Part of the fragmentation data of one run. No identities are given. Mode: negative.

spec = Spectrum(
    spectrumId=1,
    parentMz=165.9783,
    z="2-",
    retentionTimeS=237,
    masses=[57.9746,79.9563,102.0339,110.0712,134.0062,148.0472,165.9786],
    heights=[9.8,6.6,1.6,1.4,19.2,1.3,100.0]
)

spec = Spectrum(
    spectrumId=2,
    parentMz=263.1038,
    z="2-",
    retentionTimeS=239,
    masses=[127.0505,145.0612,263.1037],
    heights=[8.8,100.0,20.8]
)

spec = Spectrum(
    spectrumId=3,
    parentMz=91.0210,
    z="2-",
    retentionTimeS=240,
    masses=[59.9662,74.9897,75.9612,91.0211,93.0003],
    heights=[10.8,100.0,4.1,17.4,64.7]
)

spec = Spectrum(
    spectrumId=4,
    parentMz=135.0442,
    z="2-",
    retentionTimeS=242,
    masses=[58.9434,70.5060,76.7644,76.7695,77.9524,80.2163,80.2211,83.9005,83.9061,87.8768,91.0538,96.6532,133.1403,135.0442],
    heights=[56.3,51.8,52.9,72.1,64.0,55.6,52.7,56.3,60.0,51.5,100.0,56.5,69.3,81.3]
)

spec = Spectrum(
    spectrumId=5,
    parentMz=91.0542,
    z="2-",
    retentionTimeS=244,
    masses=[59.9662,74.9898,75.9611,93.0004],
    heights=[11.6,100.0,4.5,68.0]
)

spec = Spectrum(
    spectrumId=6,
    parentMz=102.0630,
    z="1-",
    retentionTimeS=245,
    masses=[58.9404,64.9812,73.8874,76.9787,77.1052,77.9505,97.0389,102.0632],
    heights=[2.3,1.8,1.7,2.2,2.1,3.3,2.1,100.0]
)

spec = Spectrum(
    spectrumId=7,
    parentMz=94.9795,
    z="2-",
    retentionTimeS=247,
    masses=[76.9690,94.9797],
    heights=[100.0,41.2]
)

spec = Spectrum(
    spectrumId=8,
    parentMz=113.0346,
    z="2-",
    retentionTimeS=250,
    masses=[68.9947,113.0348],
    heights=[41.2,100.0]
)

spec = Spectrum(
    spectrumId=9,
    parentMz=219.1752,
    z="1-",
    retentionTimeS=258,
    masses=[71.0329,73.8774,73.9772,74.0041,75.9993,107.8910,183.8172,219.1755],
    heights=[0.6,0.6,0.6,0.5,0.5,0.9,0.7,100.0]
)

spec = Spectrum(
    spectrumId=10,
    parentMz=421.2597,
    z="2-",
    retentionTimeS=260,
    masses=[69.0335,83.0489,403.2486,421.2605],
    heights=[1.6,1.1,1.6,100.0]
)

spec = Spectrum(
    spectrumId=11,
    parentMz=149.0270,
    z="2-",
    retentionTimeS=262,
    masses=[73.6827,76.7941,76.9019,80.2463,80.2678,83.9138,83.9314,84.0762,86.3689,87.8820,101.0230,133.2518,149.0271,155.4321],
    heights=[5.6,6.6,6.1,6.2,5.9,6.2,9.6,5.6,7.1,5.6,17.5,7.2,100.0,6.7]
)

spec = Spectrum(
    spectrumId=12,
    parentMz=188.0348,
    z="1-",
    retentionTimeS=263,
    masses=[144.0448,188.0351],
    heights=[100.0,10.4]
)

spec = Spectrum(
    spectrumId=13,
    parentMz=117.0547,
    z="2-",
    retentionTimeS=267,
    masses=[71.0492,77.0053,77.0103,80.4696,84.1717,117.0549,133.2768],
    heights=[78.3,2.9,2.8,3.4,2.4,100.0,2.9]
)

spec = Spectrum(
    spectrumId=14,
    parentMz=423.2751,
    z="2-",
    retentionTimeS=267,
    masses=[114.0550,218.0822,261.1248,333.1477,423.2758],
    heights=[3.9,1.5,13.4,2.0,100.0]
)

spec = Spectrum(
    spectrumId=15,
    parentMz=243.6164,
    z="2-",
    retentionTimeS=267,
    masses=[79.9562,96.9592,98.9549,155.1994,243.6168,346.1433,390.2732],
    heights=[1.2,17.6,0.6,0.5,100.0,0.6,1.2]
)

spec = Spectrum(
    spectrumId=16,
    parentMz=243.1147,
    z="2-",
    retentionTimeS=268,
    masses=[79.9563,96.9591,243.1151,345.1404,389.2693],
    heights=[1.3,18.4,100.0,1.0,1.1]
)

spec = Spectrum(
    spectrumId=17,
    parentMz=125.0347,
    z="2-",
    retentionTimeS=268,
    masses=[73.6617,76.9182,80.3503,80.5246,80.7482,84.0662,84.1053,84.1108,96.2320,100.9466,106.9980,118.9473,125.0348,133.0775],
    heights=[5.9,6.8,6.2,5.5,5.5,5.6,7.6,6.6,7.9,8.5,6.5,5.5,100.0,9.1]
)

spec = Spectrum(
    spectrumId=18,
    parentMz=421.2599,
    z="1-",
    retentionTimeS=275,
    masses=[69.0336,83.0492,109.0649,403.2498,421.2606],
    heights=[1.4,1.1,1.3,1.3,100.0]
)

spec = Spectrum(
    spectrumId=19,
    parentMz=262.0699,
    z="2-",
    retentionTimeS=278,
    masses=[79.9564,80.9642,96.9591,120.0116,175.0796,262.0703],
    heights=[10.8,2.9,30.8,14.7,3.6,100.0]
)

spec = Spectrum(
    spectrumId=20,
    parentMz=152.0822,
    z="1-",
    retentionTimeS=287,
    masses=[81.0448,110.0715,152.0824],
    heights=[7.6,100.0,16.6]
)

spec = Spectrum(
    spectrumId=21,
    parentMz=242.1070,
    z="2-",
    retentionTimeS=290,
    masses=[79.9563,96.9592,125.0350,126.0389,242.1075],
    heights=[1.9,23.4,1.3,1.5,100.0]
)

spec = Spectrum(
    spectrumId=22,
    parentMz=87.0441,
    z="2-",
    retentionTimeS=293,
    masses=[54.1284,58.9369,67.7437,70.5949,73.6048,73.6995,76.8080,76.8697,76.9393,83.9149,83.9637,84.2444,87.0442,96.2282],
    heights=[1.3,1.7,1.4,1.3,1.3,1.5,1.5,1.7,1.8,1.6,1.4,1.3,100.0,1.6]
)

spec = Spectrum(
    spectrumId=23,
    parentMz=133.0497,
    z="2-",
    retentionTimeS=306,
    masses=[58.9395,72.9920,75.0077,76.8902,77.9473,80.3142,84.0133,87.9662,88.1050,92.3080,105.5480,107.8863,121.7970,133.0499],
    heights=[2.1,36.1,28.3,2.3,2.5,2.1,2.1,2.1,2.2,1.9,1.9,2.6,2.3,100.0]
)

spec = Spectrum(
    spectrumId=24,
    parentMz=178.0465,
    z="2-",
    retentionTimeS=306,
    masses=[79.9563,163.0759,178.0471,232.1479,276.1375],
    heights=[100.0,12.9,9.6,7.9,22.8]
)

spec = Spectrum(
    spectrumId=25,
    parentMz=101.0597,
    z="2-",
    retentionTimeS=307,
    masses=[56.9947,58.9427,60.9918,67.6833,76.6204,76.7671,76.8527,83.8393,84.0034,84.0276,86.3733,92.1246,96.2383,101.0598],
    heights=[19.3,3.2,13.7,2.5,2.5,2.6,2.6,2.3,2.9,2.6,3.4,2.1,3.1,100.0]
)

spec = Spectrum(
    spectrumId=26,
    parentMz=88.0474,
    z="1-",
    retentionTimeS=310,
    masses=[58.9390,61.9220,74.0862,77.9460,88.0475],
    heights=[2.3,2.1,1.9,2.5,100.0]
)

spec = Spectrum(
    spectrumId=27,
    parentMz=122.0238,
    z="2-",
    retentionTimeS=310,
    masses=[64.4181,76.7604,77.9455,78.0333,80.0085,84.1052,84.1345,86.3663,96.2291,96.9483,101.7782,107.8834,122.0238,133.0899],
    heights=[5.9,6.3,9.0,19.4,5.8,8.7,6.4,6.1,6.8,5.7,5.4,5.6,100.0,6.7]
)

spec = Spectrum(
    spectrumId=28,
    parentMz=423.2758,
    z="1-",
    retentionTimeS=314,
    masses=[69.0333,83.0490,114.0550,261.1252,423.2761],
    heights=[1.2,0.9,1.3,3.1,100.0]
)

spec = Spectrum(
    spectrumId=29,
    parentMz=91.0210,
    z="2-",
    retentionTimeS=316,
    masses=[59.9662,74.9897,75.9612,91.0211,93.0003],
    heights=[11.1,100.0,4.9,17.4,68.7]
)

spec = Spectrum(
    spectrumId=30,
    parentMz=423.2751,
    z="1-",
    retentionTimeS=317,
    masses=[69.0332,114.0548,261.1249,423.2762],
    heights=[1.0,1.0,3.6,100.0]
)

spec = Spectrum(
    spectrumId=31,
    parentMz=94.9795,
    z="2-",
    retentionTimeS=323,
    masses=[76.9690,94.9796],
    heights=[100.0,40.7]
)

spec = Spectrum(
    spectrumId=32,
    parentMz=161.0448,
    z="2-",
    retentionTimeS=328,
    masses=[73.0284,87.0078,99.0442,161.0452],
    heights=[5.1,100.0,8.3,15.9]
)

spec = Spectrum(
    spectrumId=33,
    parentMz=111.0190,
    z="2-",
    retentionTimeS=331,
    masses=[58.9374,70.6974,73.6172,76.8942,76.9964,77.9453,80.3976,80.4030,80.4607,81.0443,84.1600,107.1070,107.8843,111.0191],
    heights=[3.9,4.1,4.0,3.8,4.2,5.5,4.1,3.6,3.8,7.7,3.5,3.7,5.0,100.0]
)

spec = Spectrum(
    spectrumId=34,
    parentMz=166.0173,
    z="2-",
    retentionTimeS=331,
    masses=[79.9563,80.9639,108.0443,138.0552,166.0175],
    heights=[53.7,3.3,2.2,5.1,100.0]
)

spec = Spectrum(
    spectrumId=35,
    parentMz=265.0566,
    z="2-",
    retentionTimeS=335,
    masses=[59.0128,68.9971,72.9920,73.0285,75.0073,87.0077,101.0233,112.9871,129.0182,161.0449,173.0080,187.0240,205.0354,265.0562],
    heights=[67.3,100.0,24.4,85.3,10.8,96.2,49.9,72.4,17.4,43.5,13.3,19.1,14.0,32.2]
)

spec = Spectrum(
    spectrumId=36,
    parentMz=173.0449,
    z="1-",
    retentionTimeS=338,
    masses=[60.9919,67.0179,69.0334,71.0126,93.0336,111.0442,130.0863,173.0452],
    heights=[4.5,22.3,4.1,4.4,100.0,13.4,12.8,32.0]
)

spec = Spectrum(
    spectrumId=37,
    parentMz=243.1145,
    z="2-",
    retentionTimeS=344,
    masses=[79.9563,95.9510,96.9591,183.7754,243.1151,345.1397,371.1517],
    heights=[4.7,1.6,4.7,0.6,100.0,5.4,0.5]
)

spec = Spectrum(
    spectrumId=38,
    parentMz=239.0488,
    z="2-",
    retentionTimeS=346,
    masses=[79.9563,96.9592,125.0462,239.0493,381.1392],
    heights=[8.4,26.1,7.2,100.0,4.0]
)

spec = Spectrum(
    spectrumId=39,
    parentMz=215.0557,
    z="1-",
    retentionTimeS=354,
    masses=[59.0128,71.0128,87.0078,89.0234,139.0392,169.0499,215.0561],
    heights=[8.9,9.9,8.1,73.5,5.0,9.8,100.0]
)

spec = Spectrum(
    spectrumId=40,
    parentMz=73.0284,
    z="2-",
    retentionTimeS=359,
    masses=[62.1834,63.5048,73.0285,83.5257,83.5324],
    heights=[0.6,0.5,100.0,0.6,0.8]
)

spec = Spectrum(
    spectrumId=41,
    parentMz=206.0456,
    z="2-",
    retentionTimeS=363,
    masses=[116.0493,144.0448,160.0398,162.0555,188.0349,206.0448],
    heights=[5.5,46.7,72.1,100.0,17.0,8.6]
)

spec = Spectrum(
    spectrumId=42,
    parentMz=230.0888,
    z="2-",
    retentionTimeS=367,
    masses=[72.9922,75.0075,96.9591,155.4019,230.0890,300.3746,385.1698,415.1793],
    heights=[2.9,2.2,19.8,0.6,100.0,1.0,10.5,0.8]
)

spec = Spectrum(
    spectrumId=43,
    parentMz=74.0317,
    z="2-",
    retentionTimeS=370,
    masses=[74.0318,76.1552],
    heights=[100.0,0.5]
)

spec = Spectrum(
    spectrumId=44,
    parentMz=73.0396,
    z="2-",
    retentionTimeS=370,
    masses=[73.0285],
    heights=[100.0]
)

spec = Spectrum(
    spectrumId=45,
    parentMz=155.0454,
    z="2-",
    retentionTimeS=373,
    masses=[68.0493,112.0395,155.0456],
    heights=[1.5,33.2,100.0]
)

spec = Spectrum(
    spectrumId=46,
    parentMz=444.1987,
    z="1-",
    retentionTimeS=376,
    masses=[82.0288,88.0392,181.0982,218.1029,225.0882],
    heights=[14.5,3.9,11.4,19.8,100.0]
)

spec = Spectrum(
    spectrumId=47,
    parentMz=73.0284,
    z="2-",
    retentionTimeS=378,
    masses=[73.0285],
    heights=[100.0]
)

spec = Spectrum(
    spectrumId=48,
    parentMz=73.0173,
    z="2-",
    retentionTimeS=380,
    masses=[73.0285],
    heights=[100.0]
)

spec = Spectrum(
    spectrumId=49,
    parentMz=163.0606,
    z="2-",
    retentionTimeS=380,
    masses=[59.0126,71.0128,72.9919,73.0285,75.0077,83.0491,87.0079,89.0234,101.0234,145.0498,163.0608],
    heights=[1.2,11.2,2.1,10.8,13.8,1.2,5.7,32.7,2.8,6.6,100.0]
)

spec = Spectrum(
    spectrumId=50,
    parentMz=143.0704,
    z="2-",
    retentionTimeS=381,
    masses=[95.0492,97.0649,99.0806,125.0597,143.0707],
    heights=[5.2,26.7,2.9,1.7,100.0]
)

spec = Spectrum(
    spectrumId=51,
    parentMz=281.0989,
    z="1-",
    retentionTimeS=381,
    masses=[61.9873,168.0775,218.1036],
    heights=[100.0,3.7,5.2]
)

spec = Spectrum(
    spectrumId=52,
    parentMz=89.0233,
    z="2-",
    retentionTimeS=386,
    masses=[59.0126,71.0126,76.2239,76.4324,79.8706,83.3081,83.3135,87.2259,87.2320,87.4819,89.0235,91.4212,95.9467,96.2280],
    heights=[1.9,3.0,2.3,2.3,1.9,2.1,2.3,2.4,2.0,2.1,100.0,2.0,1.9,2.4]
)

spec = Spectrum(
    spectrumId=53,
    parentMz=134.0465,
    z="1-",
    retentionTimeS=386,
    masses=[65.0131,72.0159,92.0244,107.0354,134.0464],
    heights=[0.6,0.6,5.6,18.7,100.0]
)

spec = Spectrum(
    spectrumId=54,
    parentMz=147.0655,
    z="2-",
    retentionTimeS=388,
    masses=[57.0333,59.0128,71.0491,77.1602,77.2272,84.4074,88.3789,88.3845,96.2317,101.0600,107.8851,133.4043,147.0656,155.6058],
    heights=[4.3,57.7,8.6,2.9,3.9,4.0,3.4,2.8,3.0,33.5,3.4,3.0,100.0,4.9]
)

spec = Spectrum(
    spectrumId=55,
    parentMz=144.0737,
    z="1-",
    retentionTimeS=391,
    masses=[95.0490,96.0527,97.0649,98.0683,100.0758,100.0838,102.0550,126.0637,144.0741],
    heights=[0.8,4.1,4.1,21.9,1.3,1.8,1.9,1.5,100.0]
)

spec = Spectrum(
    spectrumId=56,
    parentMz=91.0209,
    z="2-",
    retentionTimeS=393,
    masses=[59.0126,59.9662,74.9898,75.9610,91.0211,93.0004],
    heights=[3.1,10.5,100.0,4.8,18.6,70.2]
)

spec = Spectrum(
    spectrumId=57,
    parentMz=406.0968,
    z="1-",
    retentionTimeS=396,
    masses=[75.0078,139.9928,167.0497,195.0449,199.0225,228.0253,243.0489,245.0278,319.0652,406.0975],
    heights=[47.6,6.4,7.9,6.7,3.6,44.0,43.5,8.3,100.0,77.6]
)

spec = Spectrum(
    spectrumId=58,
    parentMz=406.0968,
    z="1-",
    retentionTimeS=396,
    masses=[75.0078,139.9926,167.0496,195.0452,199.0223,228.0251,243.0490,245.0283,319.0652,406.0976],
    heights=[45.3,5.0,7.0,4.6,3.2,47.5,41.8,8.9,100.0,79.0]
)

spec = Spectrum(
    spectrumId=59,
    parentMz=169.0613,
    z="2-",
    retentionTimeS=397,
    masses=[72.9921,81.0446,93.0447,123.0555,132.9092,151.0507,169.0615],
    heights=[15.0,3.0,4.0,49.1,1.8,52.8,100.0]
)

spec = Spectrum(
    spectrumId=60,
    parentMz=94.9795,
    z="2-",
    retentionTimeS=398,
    masses=[76.9690,94.9796],
    heights=[100.0,42.7]
)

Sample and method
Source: Homo sapiens
Instrument: Thermo Q Exactive HF hybrid Orbitrap
Sample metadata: material: feces; time: infancy; clinical group: peanut allergic; chromatography: HILIC; SeQuant ZIC-pHILIC (150 x 2.1 mm,5um); allergic infant: Allergic infant
Data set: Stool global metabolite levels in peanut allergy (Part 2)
